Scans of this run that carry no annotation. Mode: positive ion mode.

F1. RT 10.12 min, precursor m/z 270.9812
vs 50-100%: 85.0991 / 135.0023
s 20-50%: 97.1011 / 225.0013 / 245.7639 / 251.1578 / 270.9777

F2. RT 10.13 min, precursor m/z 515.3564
vs 50-100%: 515.3519
m 5-20%: 218.9223 / 285.2558 / 512.5060 / 513.5033
w 0-5%: 80.9483 / 135.0005 / 140.9007 / 175.0382 / 202.9741 / 226.9491 / 228.2253 / 256.2516 / 325.2871 / 337.1036 / 347.0842 / 348.9941 / 436.9749 / 442.1320 / 469.3120 / 512.2505 / 512.8065 / 512.9885 / 513.3344

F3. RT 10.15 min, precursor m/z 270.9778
vs 50-100%: 135.0006
s 20-50%: 83.0861 / 136.0111 / 230.1388
m 5-20%: 185.8913 / 189.1063 / 254.2469 / 268.2578

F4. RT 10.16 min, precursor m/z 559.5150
vs 50-100%: 559.5188
s 20-50%: 515.3169 / 556.3627 / 557.3814
m 5-20%: 87.0456 / 118.0852 / 167.0681 / 167.0835 / 190.9037 / 203.1204 / 227.1982 / 230.9787 / 263.9802 / 295.1797 / 326.9506 / 341.1937 / 351.4319 / 388.1081 / 392.9224 / 411.0557 / 411.2749 / 422.9565 / 448.8442 / 457.2597 / 488.3111 / 494.3168 / 516.0075 / 517.6862 / 518.9561 / 554.4081 / 556.5327 / 557.4993

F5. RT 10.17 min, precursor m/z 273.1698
vs 50-100%: 256.2629 / 271.2996 / 271.3211 / 273.1667

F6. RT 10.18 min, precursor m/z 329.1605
vs 50-100%: 329.1563
s 20-50%: 90.9746
m 5-20%: 134.9980 / 158.9602 / 165.1275 / 191.0498 / 203.0664 / 207.1210 / 283.1645 / 284.1498 / 286.9926 / 289.0096 / 326.3744 / 327.1539 / 327.2131 / 327.3365 / 327.3828
w 0-5%: 132.9852 / 263.8859

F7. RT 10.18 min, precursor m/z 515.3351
vs 50-100%: 118.9975 / 177.0160 / 253.1343 / 331.2037 / 379.0015 / 455.3181 / 512.5066 / 513.3959 / 513.4995
s 20-50%: 189.1593 / 216.9241 / 249.9930 / 283.2512 / 287.0002 / 289.0059 / 428.2675 / 489.8146 / 494.0652 / 512.3927 / 513.3192

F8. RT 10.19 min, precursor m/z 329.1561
vs 50-100%: 329.1585
m 5-20%: 80.9441 / 158.9609 / 159.9687 / 162.9909 / 190.9009 / 190.9263 / 251.1507 / 252.1325 / 261.1081 / 262.9988 / 283.1519
w 0-5%: 124.0869 / 134.9987 / 197.0742 / 284.1568 / 327.3800

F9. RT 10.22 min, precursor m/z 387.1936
vs 50-100%: 387.1966
s 20-50%: 341.1943 / 385.2523
m 5-20%: 90.9734 / 224.1012 / 385.2959
w 0-5%: 80.9489 / 87.0403 / 135.0051 / 283.1494 / 296.3267 / 315.1739 / 317.1260 / 320.1390 / 339.2122 / 341.1614 / 382.6563

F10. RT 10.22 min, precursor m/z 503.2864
vs 50-100%: 503.2832
s 20-50%: 457.2858
m 5-20%: 249.0561 / 336.9580 / 355.0076 / 455.2881 / 501.3314 / 501.3861
w 0-5%: 140.9712 / 183.1141 / 184.8823 / 228.8825 / 260.0363 / 270.9764 / 300.9875 / 323.1333 / 399.2366 / 415.2271 / 437.1964 / 440.4938 / 465.0114 / 472.9811 / 501.1812 / 501.2868

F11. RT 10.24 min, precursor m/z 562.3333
vs 50-100%: 559.3858 / 559.5214 / 560.3964 / 562.3315
s 20-50%: 515.3151 / 560.5216
m 5-20%: 87.0415 / 90.9741 / 103.0351 / 135.0455 / 159.9692 / 168.8890 / 170.9925 / 204.0289 / 226.9503 / 267.1586 / 268.8232 / 270.9748 / 274.9171 / 277.9273 / 282.2809 / 309.3079 / 310.3053 / 327.3307 / 327.8815 / 330.8492 / 355.1184 / 423.1642 / 423.7296 / 427.3145 / 506.0892 / 513.3846 / 516.3156 / 527.4744 / 559.8508 / 560.0825

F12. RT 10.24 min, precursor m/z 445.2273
vs 50-100%: 443.3051
s 20-50%: 144.0746 / 211.1000 / 341.1992 / 342.0185 / 384.1794 / 399.2420 / 427.6848
m 5-20%: 133.0865 / 205.1177 / 224.8545 / 277.0014 / 285.0706 / 311.2149 / 315.1032 / 316.9176 / 329.1630 / 333.1028 / 341.1350 / 386.1588

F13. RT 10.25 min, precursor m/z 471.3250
vs 50-100%: 471.3311
m 5-20%: 469.3118
w 0-5%: 87.0404 / 155.9153 / 183.1306 / 195.0672 / 202.1587 / 231.1901 / 275.1658 / 293.1093 / 307.0370 / 311.9257 / 334.9768 / 355.0033 / 390.9569 / 395.4285 / 404.9935 / 408.1868 / 427.2762 / 430.9882 / 460.8434 / 468.4806 / 468.5599 / 469.2407 / 469.2626

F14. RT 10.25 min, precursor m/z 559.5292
vs 50-100%: 184.9743 / 270.2829 / 388.9458 / 457.2841 / 518.9786 / 538.8735 / 556.3642 / 557.3813
s 20-50%: 87.0420 / 88.0451 / 99.0782 / 143.0746 / 157.1223 / 183.0597 / 215.1564 / 223.8867 / 226.9485 / 233.1710 / 282.8887 / 294.9480 / 303.1701 / 324.0277 / 331.0753 / 332.9687 / 337.0999 / 342.7267 / 358.9519 / 376.9650 / 382.1020 / 436.9749 / 450.3326 / 493.2338 / 495.0072 / 515.2394 / 520.9863 / 556.8539

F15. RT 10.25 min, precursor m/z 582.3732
vs 50-100%: 582.3724
m 5-20%: 87.0437 / 246.9154 / 287.1342 / 312.2934 / 313.3175 / 324.9302 / 411.2962 / 415.0174 / 417.0236 / 418.9068 / 436.6656 / 500.9182 / 512.9910 / 515.0010 / 517.1002 / 522.3105 / 524.2158 / 543.0522 / 543.9341 / 563.0340 / 563.3862 / 579.0201 / 579.3091 / 579.3693 / 579.5183 / 580.3477

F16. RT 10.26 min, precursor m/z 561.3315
vs 50-100%: 559.3831 / 561.3290
s 20-50%: 559.5165
m 5-20%: 516.3264 / 559.4503
w 0-5%: 140.0751 / 142.9398 / 158.9614 / 190.9063 / 251.1278 / 252.9844 / 281.1753 / 310.3145 / 311.3038 / 322.9714 / 323.9689 / 325.0225 / 358.8310 / 390.9623 / 401.7316 / 422.8943 / 445.2421 / 457.2762 / 459.1790 / 478.9891 / 480.9803 / 493.0009 / 494.9759 / 496.9861 / 505.2723 / 513.3090 / 513.3843 / 559.0223 / 559.1163 / 559.2300 / 559.7138

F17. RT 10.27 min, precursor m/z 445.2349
vs 50-100%: 445.2408
m 5-20%: 399.2378 / 400.2437 / 443.2985
w 0-5%: 85.8913 / 90.9753 / 126.9582 / 135.0032 / 169.0480 / 171.1119 / 195.0662 / 231.0198 / 238.9086 / 264.9552 / 271.0836 / 276.1140 / 279.9653 / 301.2015 / 308.9483 / 311.2137 / 322.0571 / 333.1032 / 341.1918 / 372.2158 / 388.2383 / 389.1873

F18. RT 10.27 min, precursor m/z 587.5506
vs 50-100%: 587.5462
m 5-20%: 132.9914 / 147.0806 / 158.9610 / 161.1289 / 175.0419 / 181.9426 / 197.0846 / 206.1120 / 215.0173 / 248.8495 / 248.8664 / 260.9573 / 279.9243 / 326.8844 / 354.9669 / 381.2228 / 394.2300 / 405.9992 / 410.8977 / 421.1922 / 422.9453 / 451.2258 / 474.2151 / 542.9708 / 544.9886 / 547.0116 / 553.3497 / 556.1351 / 569.4209 / 584.3958 / 585.3054 / 585.3748 / 585.4346 / 585.5371 / 585.9089

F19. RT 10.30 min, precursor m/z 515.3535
vs 50-100%: 515.3573
m 5-20%: 124.1094 / 218.9293 / 224.0970 / 232.9298 / 303.8616 / 304.2857 / 345.7620 / 378.3023 / 435.9782 / 473.9345 / 512.3967 / 512.5043 / 513.5009
w 0-5%: 181.9488 / 184.8813 / 233.0707 / 241.0346 / 245.0728 / 256.2629 / 290.8916 / 337.9781 / 349.1192 / 363.2077 / 373.9439 / 402.0360 / 450.0033 / 450.9030 / 469.3234 / 476.3047 / 486.3556 / 487.3250 / 513.3513

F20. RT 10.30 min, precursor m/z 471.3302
vs 50-100%: 471.3280
m 5-20%: 233.1114 / 336.9949
w 0-5%: 115.0710 / 170.1327 / 198.0227 / 207.0622 / 216.9150 / 242.2815 / 332.9445 / 336.7970 / 336.9098 / 341.1756 / 400.9959 / 410.1899 / 412.1867 / 423.3154 / 423.3452 / 432.9944 / 455.0025 / 469.3531

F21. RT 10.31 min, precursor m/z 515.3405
vs 50-100%: 143.1059 / 184.8878 / 277.9072 / 283.2630 / 340.3603 / 446.9746 / 470.9447 / 472.3203 / 512.3823 / 513.2641
s 20-50%: 85.0981 / 257.2676 / 274.8044 / 302.2820 / 306.2345 / 309.8157 / 312.3011 / 320.8427 / 361.1843 / 365.0005 / 370.2247 / 378.8124 / 379.1206 / 449.0170 / 467.3671 / 470.3241 / 472.9707 / 479.3259 / 512.3521 / 513.3415 / 513.4637 / 513.5092

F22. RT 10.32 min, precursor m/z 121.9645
vs 50-100%: 121.9650
m 5-20%: 93.0676
w 0-5%: 105.0727

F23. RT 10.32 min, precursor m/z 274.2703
vs 50-100%: 274.2738
m 5-20%: 80.9447 / 106.8955 / 140.9758 / 145.0597 / 228.1374 / 256.2649
w 0-5%: 243.1583

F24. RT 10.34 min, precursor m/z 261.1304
vs 50-100%: 261.1276
m 5-20%: 90.9737 / 91.9784 / 107.0477 / 132.9933 / 134.9991 / 149.0579 / 164.1054 / 204.9842 / 259.1095
w 0-5%: 201.0842 / 255.9557

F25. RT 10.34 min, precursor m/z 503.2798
vs 50-100%: 503.2825
m 5-20%: 457.2837 / 501.3291 / 501.3731
w 0-5%: 134.9983 / 242.1107 / 304.9497 / 320.8749 / 334.9643 / 338.8873 / 353.2306 / 365.1559 / 399.2736 / 400.2443 / 401.0210 / 411.2812 / 436.9682 / 455.1165 / 458.2855 / 501.2882

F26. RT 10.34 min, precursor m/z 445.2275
vs 50-100%: 443.2989 / 443.3283
s 20-50%: 341.1939 / 357.2078 / 399.2404 / 400.2377 / 441.2718 / 442.9921
m 5-20%: 80.9472 / 87.0444 / 147.0107 / 173.0179 / 204.9848 / 208.9603 / 225.0393 / 226.9359 / 263.0893 / 272.9449 / 286.9799 / 288.1156 / 301.2114 / 306.8961 / 312.9903 / 319.2217 / 329.1571 / 367.1904 / 404.9811 / 443.2013 / 443.2493

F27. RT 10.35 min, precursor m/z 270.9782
vs 50-100%: 135.0005
s 20-50%: 168.1134 / 171.0842 / 184.8950 / 228.9191 / 244.9606
m 5-20%: 204.9691 / 211.1349 / 212.1160 / 269.2643

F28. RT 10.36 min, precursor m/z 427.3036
vs 50-100%: 427.3022
m 5-20%: 86.1018 / 90.9737 / 117.0850 / 424.9880 / 425.3494
w 0-5%: 134.9994 / 190.9095 / 193.1022 / 226.9406 / 257.2669 / 298.9705 / 356.9751 / 386.9705 / 425.2833 / 425.4959

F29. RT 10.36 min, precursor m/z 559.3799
vs 50-100%: 559.3816
m 5-20%: 87.0413 / 157.1237 / 203.1183 / 206.1369 / 216.9274 / 226.9510 / 272.8775 / 311.1146 / 391.6944 / 515.3219 / 515.6065 / 556.3600
w 0-5%: 133.9831 / 204.1314 / 257.1035 / 302.8304 / 327.9402 / 358.9496 / 372.1126 / 393.2616 / 415.2243 / 436.6806 / 468.8333 / 473.2819 / 492.9659 / 496.9958 / 500.1858 / 503.2977 / 516.2780 / 539.0121 / 539.3340 / 557.1868 / 557.3726

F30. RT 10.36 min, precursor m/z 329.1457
vs 50-100%: 90.9749 / 327.3782
s 20-50%: 89.0553 / 106.0868 / 153.0094 / 174.0178 / 181.0047 / 191.9047 / 225.1055 / 230.9817 / 245.8881 / 283.1510 / 286.9442 / 327.2521

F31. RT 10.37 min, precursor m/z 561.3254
vs 50-100%: 559.3829 / 559.5161 / 561.3259
m 5-20%: 330.8448 / 515.3202
w 0-5%: 87.0397 / 90.9793 / 115.0758 / 223.8978 / 226.9514 / 265.1388 / 282.2825 / 311.1928 / 324.9482 / 353.2216 / 385.1522 / 386.9709 / 427.0243 / 431.9973 / 436.9856 / 443.3181 / 469.3058 / 472.9819 / 514.9086 / 515.3723 / 516.3094 / 517.3506 / 521.0005 / 523.7557 / 551.9761 / 558.3770 / 558.5096 / 558.5566 / 559.1459 / 559.2753 / 559.8038

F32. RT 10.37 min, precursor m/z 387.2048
vs 50-100%: 387.2015
s 20-50%: 385.2553
m 5-20%: 283.1562 / 341.1943 / 342.1873
w 0-5%: 90.9726 / 133.0722 / 148.9344 / 216.9237 / 225.1013 / 318.9452 / 320.0318 / 371.2228 / 385.1824 / 385.2996

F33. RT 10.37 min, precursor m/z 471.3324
vs 50-100%: 471.3283
m 5-20%: 147.1180 / 205.0645 / 250.1162 / 351.1848 / 358.9526 / 378.9551 / 400.9957 / 402.0472 / 427.3152 / 469.1867
w 0-5%: 257.9777 / 259.1115 / 320.8512 / 337.1064 / 399.2207 / 401.3244 / 429.0555 / 429.2769 / 430.9582 / 468.3545 / 469.2397 / 469.3279 / 469.5332

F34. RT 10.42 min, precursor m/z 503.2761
vs 50-100%: 503.2797
m 5-20%: 281.1473 / 298.9681 / 334.9759 / 365.1978 / 369.1421 / 419.2159 / 457.2719 / 501.1391 / 501.3433
w 0-5%: 170.9585 / 184.8870 / 189.0454 / 190.0746 / 200.0878 / 211.0338 / 247.9350 / 313.1253 / 369.2280 / 400.2471 / 408.2757 / 433.0761 / 438.1754 / 457.1478 / 458.2885 / 500.4102 / 501.3802

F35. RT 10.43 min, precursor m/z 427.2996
vs 50-100%: 427.3022
m 5-20%: 90.9744 / 226.9578 / 380.3152 / 381.2623 / 425.2960
w 0-5%: 256.8730 / 318.8009 / 321.0090 / 357.2354 / 361.2014 / 367.1298 / 405.9647 / 409.3587 / 424.6550

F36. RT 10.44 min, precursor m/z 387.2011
vs 50-100%: 387.1989
s 20-50%: 385.2564
m 5-20%: 385.2937
w 0-5%: 76.9513 / 133.0819 / 163.0587 / 200.1500 / 206.0772 / 247.1287 / 255.0529 / 283.1494 / 304.9735 / 318.1601 / 318.9573 / 320.9814 / 323.0805 / 339.2365 / 341.1978 / 359.1898 / 384.3573 / 385.1472 / 385.1935

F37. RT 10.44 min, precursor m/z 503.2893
vs 50-100%: 365.0015 / 457.2785 / 458.2913 / 501.3344
s 20-50%: 244.0759 / 247.0539 / 252.1690 / 336.9626 / 358.1884 / 366.1307 / 379.1728 / 385.1637 / 411.2725 / 433.0006 / 437.1938 / 442.5193 / 459.2781 / 462.2427 / 463.0000 / 464.9794 / 500.8188 / 500.9997 / 501.2773

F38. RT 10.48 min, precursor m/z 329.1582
vs 50-100%: 329.1559
m 5-20%: 80.9503 / 88.0746 / 124.0863 / 134.9976 / 158.9619 / 195.0299 / 271.3186 / 286.9982 / 311.2880 / 327.1698 / 327.2244 / 327.3717
w 0-5%: 265.8635 / 271.0996 / 281.9048 / 284.1443 / 284.8040

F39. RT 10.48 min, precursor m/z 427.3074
vs 50-100%: 427.3017
m 5-20%: 90.9748 / 135.0047 / 226.9520 / 367.1034 / 381.3081 / 425.2881
w 0-5%: 162.9934 / 177.0082 / 222.9802 / 232.9733 / 260.9350 / 268.1290 / 291.0930 / 344.8622 / 356.9592 / 358.9533 / 372.2334 / 381.0077 / 381.1557 / 382.2669 / 384.9677 / 392.9872 / 424.4551

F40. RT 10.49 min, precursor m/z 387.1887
vs 50-100%: 385.2577
s 20-50%: 385.2922
m 5-20%: 80.9470 / 89.0560 / 177.0991 / 184.9814 / 190.9722 / 216.9208 / 217.0504 / 218.9111 / 224.0984 / 233.1764 / 263.0872 / 317.2027 / 331.2232 / 341.1904 / 385.1981

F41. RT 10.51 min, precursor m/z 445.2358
vs 50-100%: 445.2396
s 20-50%: 399.2274 / 443.2954
m 5-20%: 87.0408 / 224.2067 / 295.0842 / 316.9702 / 341.1857 / 353.2288 / 381.0020 / 397.1728 / 403.2012 / 443.2586
w 0-5%: 90.9737 / 107.9689 / 135.0080 / 158.9611 / 293.1566 / 379.0188 / 380.9485 / 388.1216 / 400.1608 / 400.2359 / 409.7172 / 443.3450

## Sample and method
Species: Homo sapiens
Mass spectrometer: maXis impact HD
Extract: 90% ethanol-water
Method: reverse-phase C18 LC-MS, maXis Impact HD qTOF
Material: stool (fecal swab)
Data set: American Gut Phase 1 - Metabolomics
